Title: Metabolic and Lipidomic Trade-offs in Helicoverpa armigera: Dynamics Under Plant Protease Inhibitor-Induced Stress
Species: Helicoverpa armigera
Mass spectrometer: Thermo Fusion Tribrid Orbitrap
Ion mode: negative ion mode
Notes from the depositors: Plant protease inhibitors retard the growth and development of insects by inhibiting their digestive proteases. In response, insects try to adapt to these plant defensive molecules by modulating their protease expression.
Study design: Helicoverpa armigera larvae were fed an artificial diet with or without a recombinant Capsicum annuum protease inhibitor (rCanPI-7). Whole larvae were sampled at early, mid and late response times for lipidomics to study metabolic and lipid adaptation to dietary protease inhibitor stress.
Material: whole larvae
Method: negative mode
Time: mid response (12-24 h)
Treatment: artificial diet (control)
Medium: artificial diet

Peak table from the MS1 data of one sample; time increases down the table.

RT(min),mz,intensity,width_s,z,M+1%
2.48,552.218,3.4e4,20,1,36
2.48,521.287,2.5e4,11,-,-
2.48,594.229,2.0e4,9,-,-
2.48,531.321,1.9e4,11,-,-
2.48,580.336,1.7e4,12,-,-
2.48,837.576,1.7e4,14,1,53
2.48,404.864,1.5e4,7,-,-
2.48,409.741,1.4e4,14,-,-
2.48,535.207,1.3e4,14,-,-
2.48,536.220,1.1e4,14,-,-
2.48,570.298,1.0e4,14,-,-
2.51,485.255,2.4e4,12,-,-
2.51,537.253,1.7e4,28,-,-
2.51,407.266,1.7e4,18,-,-
2.51,473.208,1.7e4,16,-,-
2.51,779.469,1.6e4,25,1,57
2.51,393.277,1.4e4,21,-,-
2.51,407.259,1.0e4,9,-,-
2.54,486.303,2.0e4,27,-,-
2.54,530.336,1.1e4,16,-,-
2.57,337.206,1.6e4,25,-,-
2.60,552.333,9.8e4,28,1,28
2.63,975.550,8.2e4,32,1,47
2.63,464.280,4.5e4,27,1,29
2.63,477.262,3.8e4,12,-,-
2.63,623.322,3.0e4,28,-,-
2.63,284.224,2.5e4,14,-,-
2.63,974.550,1.8e4,27,-,-
2.63,747.502,9.4e3,20,-,-
2.66,565.311,3.0e4,14,-,-
2.66,1043.537,3.0e4,20,1,54
2.66,658.328,1.6e4,35,-,-
2.66,1062.603,1.5e4,27,-,-
2.66,419.302,1.2e4,21,-,-
2.66,816.488,1.1e4,18,-,-
2.66,1021.555,1.1e4,16,1,68
2.66,470.260,9.7e3,32,-,-
2.66,485.322,9.7e3,28,-,-
2.69,343.286,6.8e4,12,1,24
2.69,485.263,5.9e4,21,1,15
2.69,1131.589,5.9e4,20,1,50
2.69,606.238,5.3e4,42,1,25
2.69,485.267,3.9e4,21,1,23
2.69,560.245,3.1e4,41,1,26
2.69,476.248,2.3e4,14,-,-
2.69,504.274,2.0e4,16,1,28
2.69,574.257,1.5e4,35,-,-
2.69,585.306,1.4e4,28,-,-
2.69,536.300,1.4e4,32,-,-
2.69,466.296,1.2e4,9,-,-
2.69,984.554,1.1e4,20,1,77
2.69,1193.560,1.1e4,16,-,-
2.72,612.330,3.3e4,23,1,25
2.72,622.291,2.8e4,20,-,-
2.72,857.573,2.3e4,16,1,60
2.72,431.317,2.2e4,14,1,26
2.72,506.290,2.0e4,21,1,28
2.72,1111.524,1.4e4,18,1,61
2.72,816.578,1.1e4,14,-,-
2.72,806.552,9.4e3,11,-,-
2.74,762.278,2.4e4,23,1,52
2.74,620.339,2.2e4,20,-,-
2.74,417.286,1.9e4,21,-,-
2.74,605.337,1.7e4,26,-,-
2.74,1199.577,1.7e4,16,-,-
2.74,365.231,1.5e4,16,-,-
2.74,381.302,1.4e4,35,-,-
2.74,686.397,1.3e4,27,-,-
2.74,624.326,1.2e4,27,-,-
2.74,858.535,1.2e4,20,-,-
2.74,622.209,1.1e4,21,-,-
2.77,680.242,9.0e4,18,1,27
2.77,608.328,7.0e4,27,1,34
2.77,543.267,5.8e4,21,-,-
2.77,611.327,5.0e4,27,-,-
2.77,622.343,4.5e4,23,1,34
2.77,520.305,3.5e4,19,1,39
2.77,590.348,3.5e4,23,1,35
2.77,674.225,3.3e4,21,1,29
2.77,742.213,2.6e4,16,1,30
2.77,733.419,2.1e4,16,1,62
2.77,716.281,2.0e4,20,-,-
2.77,830.266,1.8e4,20,-,-
2.77,696.216,1.7e4,16,-,-
2.77,1001.614,1.7e4,9,1,46
2.77,578.318,1.6e4,14,-,-
2.77,665.295,1.6e4,25,-,-
2.77,590.273,1.3e4,26,-,-
2.77,992.611,1.3e4,9,-,-
2.77,764.204,1.2e4,12,-,-
2.77,898.253,1.1e4,16,-,-
2.77,605.239,1.0e4,18,-,-
2.77,653.303,9.8e3,12,-,-
2.80,553.271,9.0e4,18,1,33
2.80,768.295,8.4e4,16,1,35
2.80,551.300,3.5e4,12,1,32
2.80,534.238,3.3e4,20,1,20
2.80,611.255,3.1e4,18,-,-
2.80,602.225,2.5e4,23,-,-
2.80,621.258,2.3e4,16,1,41
